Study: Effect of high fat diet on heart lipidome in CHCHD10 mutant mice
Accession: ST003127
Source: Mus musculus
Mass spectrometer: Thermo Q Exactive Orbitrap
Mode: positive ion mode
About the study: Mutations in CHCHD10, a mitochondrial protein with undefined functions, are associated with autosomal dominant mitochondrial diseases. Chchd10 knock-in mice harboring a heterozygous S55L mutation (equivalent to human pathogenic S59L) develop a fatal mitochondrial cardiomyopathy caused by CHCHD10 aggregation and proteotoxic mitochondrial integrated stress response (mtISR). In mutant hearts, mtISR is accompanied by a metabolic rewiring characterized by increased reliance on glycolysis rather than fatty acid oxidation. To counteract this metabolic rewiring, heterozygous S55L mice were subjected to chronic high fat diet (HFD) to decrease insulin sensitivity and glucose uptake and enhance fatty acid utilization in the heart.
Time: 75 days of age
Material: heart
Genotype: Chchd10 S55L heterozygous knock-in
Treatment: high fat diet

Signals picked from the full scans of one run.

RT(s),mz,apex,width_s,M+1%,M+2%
1275,858.636,8.1e5,10,59,39
1276,908.643,1.2e6,10,58,-
1276,698.592,7.1e5,25,-,-
1276,891.655,6.2e5,8,49,-
1276,881.623,4.6e5,7,55,-
1276,800.653,4.3e5,14,-,-
1276,604.602,3.6e5,8,-,-
1276,824.167,2.7e5,7,-,-
1278,878.699,2.5e6,10,57,24
1278,719.558,1.0e6,15,56,15
1278,1160.002,6.3e5,7,66,-
1278,752.506,4.8e5,10,49,-
1278,1167.780,4.1e5,10,66,-
1278,1190.765,3.2e5,17,-,-
1279,714.603,2.7e6,10,50,-
1279,607.470,2.1e6,10,36,10
1279,1186.018,1.8e6,10,85,40
1279,670.535,7.2e5,8,-,-
1279,704.617,6.0e5,10,55,-
1279,754.655,3.8e5,14,-,-
1279,785.625,3.7e5,10,-,-
1279,854.602,3.0e5,10,-,-
1279,1184.807,2.8e5,14,42,-
1280,912.706,2.7e6,11,63,24
1280,694.546,2.2e6,11,-,-
1280,342.308,1.7e6,8,-,-
1280,830.603,1.4e6,11,48,-
1280,361.273,1.3e6,11,28,-
1280,671.560,1.2e6,8,38,-
1280,569.514,7.8e5,8,44,-
1280,917.662,6.4e5,12,-,-
1280,829.688,5.1e5,10,-,-
1280,654.603,4.4e5,11,52,-
1280,697.577,2.6e5,17,-,-
1281,595.529,4.8e6,8,34,10
1281,646.576,4.6e6,10,43,11
1281,651.532,2.9e6,10,44,10
1281,655.565,1.8e6,8,52,-
1281,387.289,1.4e6,12,28,-
1281,832.619,1.1e6,15,46,-
1281,672.592,1.1e6,10,52,-
1281,566.551,6.2e5,16,48,-
1281,677.547,6.0e5,10,58,-
1281,798.634,4.8e5,11,61,-
1281,287.237,4.5e5,10,-,-
1281,796.621,2.6e5,30,-,-
1282,918.697,1.0e6,10,74,-
1282,711.514,6.2e5,15,46,-
1282,895.679,5.7e5,10,79,-
1282,675.469,3.6e5,5,-,-
1282,676.472,3.2e5,8,-,-
1282,625.517,3.2e5,11,-,-
1283,621.545,5.4e6,11,41,10
1283,725.396,1.8e6,8,36,-
1283,852.683,1.2e6,12,65,-
1283,856.677,1.1e6,10,49,19
1283,702.489,8.8e5,11,41,-
1285,728.504,9.7e5,17,54,-
1285,701.486,4.1e5,10,-,-
1285,620.560,4.0e5,8,-,-
1285,705.497,2.5e5,13,-,-
1287,854.699,8.0e5,13,54,-
1287,1071.328,2.8e5,6,85,-
1288,365.305,9.2e5,11,31,-
1289,746.607,3.2e6,8,51,18
1289,685.517,1.9e6,8,50,18
1289,647.559,1.6e6,11,45,-
1289,898.723,2.7e5,9,-,-
1291,810.636,2.2e6,9,54,-
1291,652.634,1.2e6,12,44,-
1291,834.636,9.9e5,11,64,-
1291,996.731,7.8e5,8,61,-
1291,367.320,7.5e5,11,29,-
1291,701.542,5.6e5,8,47,-
1291,706.633,2.7e5,7,36,-
1291,595.635,2.7e5,7,-,-
1292,695.702,3.9e6,8,54,13
1292,632.538,3.7e6,11,50,15
1292,681.686,3.2e6,8,52,12
1292,1188.156,2.9e6,7,83,31
1292,638.616,2.1e6,9,40,20
1292,558.561,1.6e6,9,53,-
1292,974.750,1.2e6,9,62,-
1292,578.659,1.0e6,9,46,-
1292,667.667,9.3e5,8,53,-
1292,680.618,9.0e5,18,49,-
1292,1193.797,7.3e5,13,77,-
1292,690.649,7.2e5,14,53,-
1292,264.268,7.0e5,9,-,-
1292,552.571,6.1e5,9,44,-
1292,712.609,3.8e5,27,-,-
1292,263.237,3.0e5,9,-,-
1292,1175.787,2.6e5,10,-,-
1292,754.520,2.5e5,8,-,-
1293,747.733,1.5e6,9,60,18
1293,733.717,1.4e6,10,55,-
1293,828.685,7.1e5,22,-,-
1293,704.666,5.6e5,7,38,-
1293,610.592,5.3e5,7,29,-
1293,719.702,4.5e5,9,49,-
1293,1057.743,2.7e5,9,61,-
1294,684.570,1.5e6,10,47,-
1294,579.534,1.3e6,9,46,-
1294,606.554,9.6e5,7,20,-
1294,561.524,9.3e5,10,50,-
1294,601.517,7.8e5,15,53,-
1294,622.577,7.1e5,12,45,-
1294,861.676,4.4e5,20,67,-
1294,694.634,3.7e5,9,-,-
1294,746.641,3.5e5,19,77,-
1294,856.619,3.2e5,9,-,-
1295,818.662,5.3e6,11,51,-
1295,758.605,3.5e6,12,55,-
1295,1052.788,5.1e5,12,84,-
1295,752.639,5.1e5,13,53,-
1295,866.660,3.9e5,16,-,-
1295,777.561,2.7e5,12,-,-
1296,732.589,4.0e6,9,43,13
1296,721.717,2.5e6,9,54,16
1296,841.715,2.4e6,13,58,19
1296,707.702,2.1e6,9,57,15
1296,714.603,1.1e6,9,54,-
1296,754.571,1.0e6,9,43,-
1296,693.686,8.2e5,9,37,-
1296,584.576,6.8e5,11,55,-
1296,726.624,5.9e5,16,55,-
1296,719.560,4.2e5,6,-,-
1296,727.557,3.6e5,9,-,-
1298,894.694,3.2e6,9,56,27
1298,658.553,2.6e6,11,47,16
1298,840.644,4.8e5,12,47,-
1298,656.569,3.6e5,11,-,-
1298,863.696,3.4e5,12,60,-
1299,693.542,2.5e6,9,47,-
1299,820.664,2.4e6,11,46,11
1299,664.632,1.7e6,12,46,-
1299,709.516,8.5e5,9,41,-
1299,874.653,8.2e5,12,58,39
1299,780.669,6.8e5,9,63,21
1299,774.635,5.1e5,11,50,-
1299,793.612,3.6e5,11,-,-
1299,930.776,2.7e5,30,-,-
1300,798.681,2.3e6,9,45,13
1300,830.707,1.0e6,8,63,-
1300,678.650,8.7e5,12,50,-
1300,804.703,8.4e5,9,39,-
1300,1026.773,7.1e5,8,51,34
1300,905.762,3.2e5,24,-,-
1300,896.640,3.0e5,15,-,-
1300,867.662,2.8e5,16,59,-
1300,825.681,2.7e5,11,-,-
1301,905.669,6.8e5,12,55,-
1301,938.633,2.9e5,9,-,-
1301,897.641,2.9e5,13,-,-
1302,853.654,2.9e6,8,49,25
1302,922.659,2.2e6,11,49,15
1302,760.620,1.6e6,11,47,10
1302,838.183,8.0e5,7,-,-
1302,784.621,7.2e5,19,-,-
1302,768.628,6.5e5,9,58,-
1302,1024.766,4.0e5,6,56,-
1302,895.638,3.2e5,12,-,-
1302,904.759,3.1e5,31,-,-
1302,596.562,2.6e5,14,-,-
1303,647.559,1.3e6,8,47,15
1303,363.289,3.7e5,8,-,-
1303,880.170,2.8e5,6,91,-
1305,870.694,4.6e6,10,58,16
1305,385.273,2.0e6,8,24,-
1305,740.642,8.8e5,11,51,-
1305,892.675,4.5e5,7,49,-
1305,1007.638,2.7e5,14,-,-
1306,670.577,4.0e6,8,47,-
1306,691.505,6.2e5,8,48,-
1306,671.551,5.4e5,8,-,-
1306,745.596,2.6e5,8,-,-
1307,626.572,1.9e6,10,41,-
1307,675.532,1.7e6,10,45,-
1307,652.587,1.6e6,17,47,-
1307,646.577,1.5e6,14,35,-
1307,631.527,1.2e6,8,-,-
1307,651.532,9.3e5,17,47,-
1307,591.534,4.1e5,11,44,-
1307,605.513,4.1e5,8,38,-
1307,771.611,4.0e5,11,-,-
1307,647.502,3.6e5,7,-,-
1307,676.585,2.8e5,10,-,-
1308,666.639,3.2e6,8,47,12
1308,766.656,1.6e6,11,46,14
1308,850.673,8.3e5,8,46,-
1308,657.543,8.0e5,16,-,-
1308,390.308,3.1e5,17,-,-
1308,797.627,3.1e5,11,67,-
1308,600.556,3.0e5,8,49,-
1308,906.730,2.9e5,10,64,-
1309,580.639,1.9e6,10,44,-
1309,792.671,1.2e6,10,55,-
1309,688.621,1.2e6,8,47,-
1309,810.682,4.5e5,11,48,-
1309,786.635,3.0e5,13,-,-
1311,596.598,2.5e6,8,41,9
1311,784.665,5.6e5,13,46,20
1311,618.579,5.6e5,8,46,-
1311,740.616,2.9e5,7,51,-
1312,640.623,2.2e6,12,43,-
1312,721.574,1.1e6,10,50,12
1312,678.602,3.7e5,8,39,-
1312,737.548,3.6e5,11,44,-
1312,824.614,3.4e5,8,-,-
1313,716.619,2.3e6,10,53,16
1313,802.633,8.8e5,11,59,13
1313,852.647,7.8e5,8,-,-
1313,714.603,7.7e5,8,-,-
1313,719.560,3.0e5,7,58,-
1314,695.558,5.5e6,8,48,12
1314,711.532,1.1e6,8,52,-
1314,660.630,7.4e5,10,44,-
1314,662.605,6.6e5,12,50,-
1314,682.611,3.2e5,10,50,-
1314,773.654,2.7e5,11,51,-
1316,677.548,4.5e6,10,46,-
1316,637.555,9.9e5,10,-,-
1316,389.305,9.8e5,16,-,-
1316,693.520,8.9e5,10,47,-
1316,709.717,7.7e5,7,59,-
1316,832.676,5.1e5,10,51,-
1316,858.693,5.0e5,10,51,-
1316,642.618,4.7e5,7,39,-
1316,652.633,4.6e5,8,36,-
1316,669.520,3.2e5,8,50,-
1316,572.576,2.7e5,10,-,-
1316,797.454,2.6e5,8,-,-
1317,631.565,5.2e6,20,49,11
1317,653.548,3.0e6,10,41,-
1317,648.592,2.7e6,10,49,11
1317,614.559,5.2e5,10,-,-
1317,808.650,4.1e5,8,-,-
1317,674.578,3.9e5,10,-,-
1317,902.744,3.1e5,16,59,-
1317,628.552,3.1e5,26,-,-
1318,818.718,1.6e6,10,-,-
1318,721.717,9.5e5,8,38,-
1318,692.667,2.7e5,5,-,-
1319,834.679,4.9e6,8,55,16
1319,812.697,4.5e6,8,52,14
1319,794.686,1.3e6,8,54,18
1319,735.733,1.0e6,10,-,-
1319,851.697,5.8e5,11,-,-
1319,678.650,5.6e5,10,57,-
1319,741.572,3.0e5,7,-,-
1319,598.591,2.9e5,6,52,-
1320,680.702,4.5e6,8,45,11
1320,829.715,4.3e6,11,32,-
1320,830.700,1.9e6,12,68,20
1320,666.686,1.1e6,8,55,-
1320,652.673,6.8e5,7,42,-
1320,361.273,6.3e5,10,27,-
1320,850.654,5.7e5,7,45,-
1320,651.651,3.7e5,8,-,-
1320,906.846,2.8e5,10,58,-
1321,856.715,4.8e5,15,61,-
1324,906.259,5.6e6,8,86,80
1324,680.584,5.0e5,8,47,-
1324,706.598,3.7e5,8,-,-
1324,1055.726,2.8e5,7,49,-
1325,804.683,2.2e6,11,51,18
1325,1028.789,1.8e6,8,62,43
1325,687.533,1.3e6,11,49,16
1325,1033.744,8.8e5,10,75,29
1325,1142.820,2.8e5,8,78,-
1325,575.503,2.7e5,14,59,-
1325,880.714,2.6e5,13,53,-
1325,838.624,2.6e5,12,-,-
1326,367.320,2.6e6,8,27,-
1326,774.356,9.7e5,8,39,-
1326,744.591,6.2e5,9,-,-
1326,758.382,5.0e5,7,-,-
1326,756.536,2.9e5,11,-,-
1327,313.273,4.6e6,9,21,-
1327,661.516,4.5e6,8,42,12
1327,623.561,3.3e6,8,41,9
1327,753.428,1.7e6,9,41,12
1327,635.501,1.3e6,8,45,13
1327,372.319,1.2e6,256,-,-
1327,649.575,1.0e6,11,58,-
1327,730.519,9.7e5,8,43,-
1327,597.545,6.1e5,8,44,-
1327,911.730,6.0e5,15,36,-
1327,387.289,5.8e5,18,-,-
1327,745.595,5.0e5,9,-,-
1327,704.505,4.8e5,8,44,-
1327,937.745,4.3e5,9,45,-
1327,703.501,3.0e5,8,-,-
1327,1052.763,2.9e5,11,-,-
1327,814.685,2.8e5,8,-,-
1329,657.580,5.0e6,8,48,12
1329,674.607,3.1e6,8,48,15
1329,679.563,1.5e6,8,37,-
1329,577.518,1.5e6,12,38,-
1329,1054.805,1.1e6,11,72,44
1329,933.794,3.8e5,32,-,-
1330,563.539,5.5e6,8,41,9
1330,603.533,3.3e6,11,47,-
1330,607.564,2.3e6,18,45,-
1330,589.555,1.6e6,15,45,10
1330,537.523,1.4e6,8,41,-
1330,706.681,9.8e5,11,50,15
1330,555.535,7.7e5,8,51,-
1331,692.618,4.8e6,9,45,15
1331,686.584,2.2e6,13,56,-
1331,735.733,1.9e6,14,51,-
1331,692.665,1.3e6,14,64,-
1331,654.638,1.2e6,12,47,-
1331,697.573,1.1e6,9,48,-
1331,612.608,7.6e5,9,46,-
1331,682.635,5.9e5,9,39,-
1331,894.694,5.1e5,14,60,-
1331,907.778,5.1e5,25,-,-
1331,365.305,4.4e5,9,-,-
1331,1059.759,4.1e5,17,94,-
1331,755.589,3.6e5,14,54,-
1332,749.748,2.8e6,13,62,16
1332,264.268,5.7e5,11,-,-
1332,787.639,2.6e5,18,-,-
1332,684.650,2.5e5,24,-,-
1333,846.694,3.5e6,9,55,19
1333,872.709,2.8e6,9,60,21
1333,680.666,1.3e6,8,38,-
1333,598.577,8.5e5,14,40,-
1333,760.620,5.2e5,9,72,-
1333,780.669,3.5e5,14,68,-
1333,922.726,3.2e5,8,61,-
1334,723.733,4.6e6,8,50,13
1334,709.717,3.0e6,8,50,17
1334,660.568,2.7e6,8,41,-
1334,666.648,2.1e6,8,40,-
1334,586.592,1.2e6,9,46,-
1334,695.700,9.0e5,8,53,-
1334,580.602,7.1e5,9,34,-
1334,826.710,2.6e5,14,-,-
1337,843.731,2.4e6,13,55,15
1337,369.336,3.4e5,9,-,-
1337,809.697,2.9e5,11,-,-
1338,824.655,3.0e6,9,60,21
1338,624.593,7.2e5,19,54,-
1338,846.636,3.9e5,6,58,-
1338,898.724,3.8e5,19,64,-
1340,749.547,3.0e6,6,66,-
1340,906.774,8.1e5,30,-,-
1340,773.627,2.7e5,6,-,-
1342,980.278,2.1e6,8,98,78
1342,771.603,1.1e6,8,36,-
1342,786.639,8.5e5,7,-,-
1342,765.522,7.6e5,7,54,-
1342,645.488,4.2e5,8,42,-
1342,535.379,2.7e5,8,49,-
1343,794.687,1.1e6,11,58,24
1343,768.672,9.2e5,9,50,-
1343,932.789,6.1e5,49,-,-
1343,1036.768,5.4e5,9,61,-
1343,626.591,2.9e5,14,-,-
1344,792.553,1.3e6,12,43,-
1344,680.618,8.9e5,14,62,-
1344,1014.787,6.2e5,8,61,-
1344,676.658,5.9e5,8,56,-
1344,764.521,3.5e5,6,-,-
1344,982.783,3.1e5,11,94,-
1344,736.062,2.8e5,19,-,-
1344,467.316,2.7e5,8,-,-
1344,820.701,2.7e5,8,46,-
1344,1009.801,2.5e5,6,-,-
1345,597.488,4.1e6,12,41,-
1345,651.647,2.5e6,8,27,-
1345,654.603,1.7e6,7,40,-
1345,577.519,1.6e6,8,-,-
1345,904.759,1.2e6,11,69,-
1345,830.663,1.1e6,9,55,-
1345,1004.789,9.7e5,5,48,-
1345,675.612,8.0e5,12,-,-
1345,930.775,7.6e5,15,74,-
1345,698.607,6.0e5,7,47,-
1345,620.574,3.8e5,9,-,-
1345,878.744,3.8e5,12,82,-
1345,577.425,3.7e5,11,40,-
1345,677.000,3.5e5,28,-,-
1345,1039.793,3.5e5,8,99,-
1345,501.409,3.3e5,5,-,-
1345,1080.819,3.2e5,7,-,-
1345,917.711,2.8e5,18,-,-
1345,838.671,2.6e5,8,80,-
1346,662.644,3.0e6,12,51,15
1346,1056.821,2.2e6,11,78,-
1346,644.634,2.0e6,12,41,13
1346,744.647,5.7e5,12,62,-
1346,860.705,4.9e5,5,58,-
1346,282.279,3.8e5,28,-,-
1346,934.879,3.4e5,8,-,-
1346,537.535,3.3e5,9,-,-
1346,889.769,3.2e5,13,-,-
1346,788.895,2.9e5,6,-,-
